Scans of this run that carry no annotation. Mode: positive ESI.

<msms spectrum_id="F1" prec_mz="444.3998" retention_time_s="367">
<x>444.4008 326.3058 325.3020 312.2874 311.2849</x>
<relInt>10.5 4.0 13.1 28.0 100.0</relInt>
</msms>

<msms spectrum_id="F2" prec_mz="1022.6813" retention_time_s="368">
<x>1022.6822 686.4528 685.4501 582.4113 469.3237 451.3130 441.2654 338.2242 328.1778 227.1608</x>
<relInt>87.7 39.3 100.0 30.8 32.6 23.4 46.8 25.8 22.9 31.6</relInt>
</msms>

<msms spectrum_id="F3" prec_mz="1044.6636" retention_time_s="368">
<x>1044.6639 707.4382</x>
<relInt>100.0 0.8</relInt>
</msms>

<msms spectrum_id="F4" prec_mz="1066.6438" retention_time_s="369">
<x>1066.6458 1050.6318 1049.6515 1048.6383 1044.6718 729.4269 711.4316</x>
<relInt>100.0 2.8 3.1 5.9 2.5 1.3 1.3</relInt>
</msms>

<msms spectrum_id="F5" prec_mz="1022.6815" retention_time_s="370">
<x>1022.6810 686.4533 685.4512 582.4102 469.3233 451.3121 441.2658 356.2353 338.2245 227.1605</x>
<relInt>75.8 34.4 100.0 31.5 31.2 25.2 51.4 27.6 33.3 31.8</relInt>
</msms>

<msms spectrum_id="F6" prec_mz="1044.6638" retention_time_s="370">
<x>1044.6636 800.4863 707.4355</x>
<relInt>100.0 0.6 0.8</relInt>
</msms>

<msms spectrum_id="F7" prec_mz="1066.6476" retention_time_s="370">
<x>1066.6434 1050.6359 1049.6371 1048.6268 1044.6678 724.4626 684.4729</x>
<relInt>100.0 2.2 4.0 6.6 2.3 1.6 1.9</relInt>
</msms>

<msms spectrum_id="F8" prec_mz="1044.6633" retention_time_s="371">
<x>1044.6641 1041.5657 931.5814 800.4822 707.4268</x>
<relInt>100.0 0.5 0.6 0.8 0.7</relInt>
</msms>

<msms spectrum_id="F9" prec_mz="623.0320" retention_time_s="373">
<x>623.0319 558.0156 540.0039 477.9861 475.9900 455.9824 415.9669 413.9707 393.9644 331.9452</x>
<relInt>82.6 31.3 100.0 37.3 22.8 23.1 12.4 16.3 24.6 13.1</relInt>
</msms>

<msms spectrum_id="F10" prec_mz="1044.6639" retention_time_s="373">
<x>1044.6622 1041.5665 1040.7072 707.4263 495.4334</x>
<relInt>100.0 1.4 1.5 2.2 1.6</relInt>
</msms>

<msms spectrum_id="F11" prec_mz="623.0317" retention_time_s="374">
<x>623.0317 558.0151 540.0043 477.9860 475.9902 455.9835 415.9666 413.9711 393.9643 331.9445</x>
<relInt>84.6 35.4 100.0 40.9 23.0 22.3 13.2 16.2 24.9 15.7</relInt>
</msms>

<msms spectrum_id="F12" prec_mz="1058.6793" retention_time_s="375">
<x>1058.6790 707.4308</x>
<relInt>100.0 0.6</relInt>
</msms>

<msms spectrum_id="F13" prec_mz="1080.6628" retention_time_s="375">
<x>1080.6614 1076.6597 1064.6707 1063.6503 1062.6444 1059.6780 1058.6813 738.4767 729.4133 698.4797</x>
<relInt>100.0 0.9 1.8 2.7 6.2 2.5 2.9 2.9 1.2 1.1</relInt>
</msms>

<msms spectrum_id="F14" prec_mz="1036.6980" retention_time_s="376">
<x>1036.6963 686.4540 685.4507 596.4271 483.3395 465.3281 441.2661 352.2403 328.1780 227.1606</x>
<relInt>85.7 40.5 100.0 31.3 32.0 22.6 49.9 30.1 20.3 34.2</relInt>
</msms>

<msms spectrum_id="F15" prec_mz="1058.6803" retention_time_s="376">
<x>1058.6796</x>
<relInt>100.0</relInt>
</msms>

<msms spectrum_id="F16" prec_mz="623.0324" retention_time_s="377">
<x>623.0316 558.0149 540.0035 477.9855 475.9892 455.9818 415.9669 413.9708 393.9636 331.9438</x>
<relInt>89.4 34.2 100.0 37.9 24.1 21.7 15.6 15.2 25.5 13.6</relInt>
</msms>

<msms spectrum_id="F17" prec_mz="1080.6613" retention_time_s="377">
<x>1080.6595 1064.6771 1064.6294 1063.6508 1062.6561 1060.6846 1059.6843 1058.6840 738.4803 729.4216</x>
<relInt>100.0 1.2 0.9 3.4 7.5 1.0 1.6 2.8 2.3 1.4</relInt>
</msms>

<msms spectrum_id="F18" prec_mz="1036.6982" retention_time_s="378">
<x>1036.6971 686.4547 685.4509 596.4265 483.3396 465.3291 441.2659 352.2399 328.1769 227.1608</x>
<relInt>77.7 38.7 100.0 31.0 35.2 23.2 52.6 34.0 22.7 33.9</relInt>
</msms>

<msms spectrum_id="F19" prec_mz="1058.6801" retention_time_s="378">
<x>1058.6794 814.5020 707.4297</x>
<relInt>100.0 0.6 0.6</relInt>
</msms>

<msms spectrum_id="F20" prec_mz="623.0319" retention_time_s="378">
<x>623.0318 558.0146 540.0038 477.9855 475.9903 455.9825 415.9662 413.9700 393.9641 331.9450</x>
<relInt>90.4 33.9 100.0 37.5 21.0 20.9 14.6 14.9 24.0 13.1</relInt>
</msms>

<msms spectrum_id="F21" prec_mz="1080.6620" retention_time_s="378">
<x>1080.6614 1064.6444 1063.6636 1062.6528 1059.6626 1058.7023 1044.6404 982.6639 738.4685 729.4038</x>
<relInt>100.0 1.7 5.6 4.9 2.0 1.3 1.3 1.5 1.3 1.6</relInt>
</msms>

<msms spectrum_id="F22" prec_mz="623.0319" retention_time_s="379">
<x>623.0317 558.0151 540.0034 477.9851 475.9902 455.9825 415.9666 413.9707 393.9640 331.9447</x>
<relInt>86.9 35.7 100.0 39.2 22.0 19.7 14.9 15.4 24.5 13.6</relInt>
</msms>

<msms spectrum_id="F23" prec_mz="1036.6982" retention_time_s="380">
<x>1036.6963 686.4525 685.4507 596.4268 483.3387 465.3274 441.2662 352.2416 328.1780 227.1607</x>
<relInt>75.0 38.5 100.0 28.8 30.6 20.8 41.7 21.1 22.2 32.1</relInt>
</msms>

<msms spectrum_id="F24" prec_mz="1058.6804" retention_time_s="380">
<x>1058.6793 814.5065 707.4484</x>
<relInt>100.0 0.7 0.5</relInt>
</msms>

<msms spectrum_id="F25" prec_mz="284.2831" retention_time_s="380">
<x>284.2831 240.2519 111.0917 102.0668 97.0781 88.0496 83.0584</x>
<relInt>100.0 4.9 4.1 10.7 3.7 8.9 7.4</relInt>
</msms>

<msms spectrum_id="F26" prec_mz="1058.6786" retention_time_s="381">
<x>1058.6820 707.4324 382.2946</x>
<relInt>100.0 2.2 0.7</relInt>
</msms>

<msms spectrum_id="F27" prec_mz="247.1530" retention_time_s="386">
<x>165.0944 154.0531 148.0652 125.0663 124.0638 120.0564 83.0340</x>
<relInt>7.3 14.1 27.0 5.2 100.0 10.6 4.8</relInt>
</msms>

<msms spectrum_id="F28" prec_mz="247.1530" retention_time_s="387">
<x>165.0956 148.0662 125.0681 124.0635 120.0578 107.0352 98.0326</x>
<relInt>5.3 29.2 6.7 100.0 12.0 8.8 5.0</relInt>
</msms>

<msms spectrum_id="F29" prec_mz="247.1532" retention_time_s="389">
<x>172.0918 165.0935 154.0557 148.0668 124.0635 120.0595 107.0363</x>
<relInt>4.2 7.7 4.7 18.0 100.0 11.1 4.8</relInt>
</msms>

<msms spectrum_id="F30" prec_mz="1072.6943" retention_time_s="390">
<x>1072.6968 524.4802 523.4712 307.1036</x>
<relInt>100.0 4.9 4.4 4.2</relInt>
</msms>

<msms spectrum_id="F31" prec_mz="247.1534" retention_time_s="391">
<x>165.0957 154.0535 149.0681 148.0667 124.0637 120.0568 107.0358</x>
<relInt>10.0 6.5 5.2 28.1 100.0 10.7 10.3</relInt>
</msms>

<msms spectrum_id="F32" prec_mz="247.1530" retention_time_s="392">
<x>165.0966 154.0523 148.0660 125.0661 124.0645 120.0581 107.0363</x>
<relInt>11.5 5.6 39.8 4.4 100.0 12.1 15.9</relInt>
</msms>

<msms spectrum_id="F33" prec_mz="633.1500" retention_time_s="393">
<x>633.1490 631.4911 631.4496 357.0621 184.8696</x>
<relInt>100.0 3.5 5.4 3.3 3.4</relInt>
</msms>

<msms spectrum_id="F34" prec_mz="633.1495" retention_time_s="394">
<x>633.1490 631.4406 631.3925 357.0567 356.0639 301.0490 285.9958 242.8296 223.0459 195.0751</x>
<relInt>100.0 4.0 2.1 4.0 3.9 2.6 2.2 2.3 2.6 1.9</relInt>
</msms>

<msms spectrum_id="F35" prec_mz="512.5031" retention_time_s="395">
<x>512.5021 312.2886 311.2843 284.2896 284.2577 283.2510 257.2541 256.2502 255.0986 184.8676</x>
<relInt>67.7 6.7 6.2 5.3 12.8 100.0 20.1 77.8 6.1 6.5</relInt>
</msms>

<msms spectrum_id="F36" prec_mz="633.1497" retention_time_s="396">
<x>633.1493 631.4725 357.0714 355.0600 329.2314 301.0485 299.0505 223.0502 184.8687 123.0199</x>
<relInt>100.0 4.6 5.6 3.7 3.9 3.8 3.3 4.9 3.6 3.7</relInt>
</msms>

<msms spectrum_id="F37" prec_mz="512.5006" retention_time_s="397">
<x>512.4993 311.2839 284.2554 283.2515 274.2624 257.2539 256.2487 228.2154 195.0797 102.0649</x>
<relInt>60.3 10.2 24.4 100.0 9.7 34.7 84.9 5.4 6.6 7.4</relInt>
</msms>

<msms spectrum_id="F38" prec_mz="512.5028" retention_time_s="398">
<x>512.5012 311.2804 284.2554 283.2511 274.2661 257.2516 256.2510 193.0652 184.8714 123.0193</x>
<relInt>46.5 7.4 27.1 74.0 8.7 12.2 100.0 5.7 7.8 5.6</relInt>
</msms>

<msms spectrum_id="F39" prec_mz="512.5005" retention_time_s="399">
<x>512.4992 284.2562 283.2524 274.2658 257.2554 256.2495 228.2182 184.8726 137.0369 123.0157</x>
<relInt>34.1 13.3 87.4 8.7 26.6 100.0 6.9 9.1 8.5 6.6</relInt>
</msms>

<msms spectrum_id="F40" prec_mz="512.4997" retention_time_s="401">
<x>512.5031 509.2597 311.2822 295.1404 284.2566 283.2510 274.2594 257.2520 256.2513 184.8707</x>
<relInt>55.0 6.8 9.5 6.6 21.3 82.3 9.2 19.3 100.0 15.3</relInt>
</msms>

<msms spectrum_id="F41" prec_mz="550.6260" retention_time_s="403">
<x>550.6261 298.3522 283.2535 244.8326 221.1101 211.1264 197.0628 184.8701 137.0352 123.0165</x>
<relInt>100.0 2.1 2.8 3.3 2.2 2.1 2.2 4.8 5.0 3.8</relInt>
</msms>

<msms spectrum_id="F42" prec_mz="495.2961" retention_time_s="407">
<x>495.2976 493.2295 363.1948 251.1099 209.0649 184.8741 158.9449 123.0927</x>
<relInt>100.0 7.9 2.9 2.9 3.1 6.0 3.2 4.2</relInt>
</msms>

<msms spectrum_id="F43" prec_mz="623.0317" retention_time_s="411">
<x>623.0315 558.0150 540.0045 477.9850 475.9893 455.9831 415.9657 413.9712 393.9637 331.9447</x>
<relInt>88.7 33.0 100.0 38.0 21.6 20.6 12.9 14.9 25.0 14.5</relInt>
</msms>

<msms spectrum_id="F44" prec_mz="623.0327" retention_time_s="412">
<x>623.0319 558.0148 540.0042 477.9859 475.9908 455.9837 415.9682 413.9713 393.9636 331.9444</x>
<relInt>79.6 35.7 100.0 40.1 25.2 20.6 14.5 14.3 25.6 15.6</relInt>
</msms>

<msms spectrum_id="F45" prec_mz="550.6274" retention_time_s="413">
<x>550.6265 548.4863 548.3641 298.3376 296.3226 229.1428 211.1265 184.8703 123.0178</x>
<relInt>100.0 2.4 1.8 4.2 2.0 2.2 2.2 2.2 2.8</relInt>
</msms>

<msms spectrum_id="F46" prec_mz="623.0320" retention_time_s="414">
<x>623.0316 558.0150 541.0061 540.0038 477.9853 475.9901 455.9833 415.9658 413.9709 393.9645</x>
<relInt>81.6 34.6 10.0 100.0 36.1 22.3 22.0 12.5 17.4 25.4</relInt>
</msms>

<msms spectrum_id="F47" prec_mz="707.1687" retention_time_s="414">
<x>707.1690 703.5594 663.4492 607.3971 551.3219 495.2630 357.0554 356.0644 355.0619 223.0493</x>
<relInt>100.0 1.9 2.7 3.5 4.2 3.3 2.4 2.7 2.4 2.6</relInt>
</msms>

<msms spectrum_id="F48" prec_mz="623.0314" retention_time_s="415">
<x>623.0316 558.0146 540.0040 477.9854 475.9898 455.9831 415.9669 413.9717 393.9648 331.9446</x>
<relInt>77.8 32.1 100.0 38.9 23.7 20.3 12.7 16.3 26.1 12.1</relInt>
</msms>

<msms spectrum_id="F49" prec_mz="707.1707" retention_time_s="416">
<x>707.1700 705.3867 663.4486 607.3920 552.3258 551.3289 495.2682 361.0193 357.0576 356.0607</x>
<relInt>100.0 4.1 2.5 4.4 3.1 5.0 5.2 3.7 3.4 3.1</relInt>
</msms>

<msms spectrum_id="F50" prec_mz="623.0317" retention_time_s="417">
<x>623.0321 558.0156 540.0042 477.9854 475.9904 455.9843 415.9660 413.9710 393.9644 331.9453</x>
<relInt>89.3 35.3 100.0 42.4 23.6 22.3 15.1 15.9 25.7 14.9</relInt>
</msms>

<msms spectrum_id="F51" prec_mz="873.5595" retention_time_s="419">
<x>873.5608 871.6604 871.4742 870.4839 645.3395 631.3346 573.2141 299.2483 284.8036 274.9579</x>
<relInt>100.0 2.0 3.0 2.0 7.0 3.2 7.6 8.0 1.9 3.4</relInt>
</msms>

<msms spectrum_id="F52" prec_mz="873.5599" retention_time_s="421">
<x>873.5604 871.4742 645.3348 631.3264 617.3138 574.2212 573.2209 299.2472 274.9591</x>
<relInt>100.0 2.2 2.5 6.2 4.3 2.1 5.7 9.5 3.2</relInt>
</msms>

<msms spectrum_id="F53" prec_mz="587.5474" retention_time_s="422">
<x>587.5466 585.4760 585.4453 584.8128 559.0195 558.0133 519.2579 346.7756 255.2187 184.8674</x>
<relInt>100.0 4.4 4.0 2.0 2.0 4.2 7.2 2.0 2.4 2.2</relInt>
</msms>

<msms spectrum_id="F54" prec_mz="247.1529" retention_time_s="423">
<x>165.0937 149.0671 148.0664 124.0640 120.0575 107.0347</x>
<relInt>11.6 4.3 16.4 100.0 4.0 5.6</relInt>
</msms>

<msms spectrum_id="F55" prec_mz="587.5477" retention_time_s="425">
<x>587.5470 585.5369 585.4846 585.4390 558.0211 519.2555 377.2368 283.2470 255.2206 184.8703</x>
<relInt>100.0 1.1 3.5 2.7 2.3 3.6 1.1 1.5 2.2 1.7</relInt>
</msms>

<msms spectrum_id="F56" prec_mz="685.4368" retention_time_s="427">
<x>685.4368 311.2827</x>
<relInt>100.0 0.7</relInt>
</msms>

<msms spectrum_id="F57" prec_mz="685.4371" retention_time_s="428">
<x>685.4368 311.2815</x>
<relInt>100.0 0.5</relInt>
</msms>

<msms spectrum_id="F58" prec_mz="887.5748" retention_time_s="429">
<x>887.5765 647.3689 645.3458 383.1950 321.2530 229.0862 226.9351 158.9399</x>
<relInt>100.0 1.4 7.6 1.6 1.5 1.6 2.2 1.7</relInt>
</msms>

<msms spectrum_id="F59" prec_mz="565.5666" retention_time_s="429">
<x>327.3264 312.3149 311.3032 310.3003 309.3153 299.2954 284.2801 283.2711 282.2684 281.2838</x>
<relInt>14.6 6.9 23.8 100.0 12.3 14.6 8.9 19.6 95.5 16.7</relInt>
</msms>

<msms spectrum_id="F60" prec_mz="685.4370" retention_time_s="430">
<x>685.4368 311.2839</x>
<relInt>100.0 0.6</relInt>
</msms>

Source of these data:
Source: Staphylococcus sp.
Acquired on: impact HD
Setting: human skin isolate
Extract: SPE HLB, 100% MeOH elution
Medium: TSB
Material: culture extract of skin isolate
Title: Human Skin Microbiome Isolates
Repository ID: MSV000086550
